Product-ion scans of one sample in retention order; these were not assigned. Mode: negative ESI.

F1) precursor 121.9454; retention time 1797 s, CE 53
61.9883: 100

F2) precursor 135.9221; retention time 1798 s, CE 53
61.9883: 100
97.8747: 7
121.0623: 6

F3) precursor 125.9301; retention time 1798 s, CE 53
52.3503: 34
61.6165: 36
82.5198: 43
91.9932: 41
125.9302: 100

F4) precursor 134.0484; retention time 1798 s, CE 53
54.0247: 21
90.0108: 29
91.9921: 47
107.0376: 38
134.0486: 100

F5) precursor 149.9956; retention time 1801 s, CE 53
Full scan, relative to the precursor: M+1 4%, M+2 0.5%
59.3645: 16
88.5671: 17
106.0062: 37
133.8130: 18
136.2130: 19
149.9958: 100

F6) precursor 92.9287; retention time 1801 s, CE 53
65.0146: 91
65.9983: 26
73.0973: 24
92.9290: 100

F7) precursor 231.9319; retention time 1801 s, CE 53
61.9883: 100
91.9915: 8
99.9269: 18
198.0747: 7
205.0762: 7

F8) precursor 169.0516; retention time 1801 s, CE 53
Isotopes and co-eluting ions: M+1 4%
71.0026: 69
83.0147: 82
91.9905: 100
169.0518: 71

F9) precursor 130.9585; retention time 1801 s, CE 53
75.0319: 64
80.8831: 59
86.9406: 81
91.9919: 100

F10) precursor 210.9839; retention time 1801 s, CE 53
56.9191: 64
59.9040: 85
68.9960: 100
91.9882: 79

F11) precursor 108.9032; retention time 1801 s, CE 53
91.9814: 61
91.9895: 100

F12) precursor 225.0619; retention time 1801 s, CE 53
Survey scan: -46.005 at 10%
53.9168: 58
91.9891: 100
91.9941: 67
189.9779: 79

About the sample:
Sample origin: Mus musculus
MS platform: Thermo Q Exactive Orbitrap
Treatment: intracerebroventricular leptin
Time: 4 h after injection
Dose: 3 µg per mouse
Material: duodenum intestinal content
This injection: sample source: Intestinal content; treatment group: Leptin
Project: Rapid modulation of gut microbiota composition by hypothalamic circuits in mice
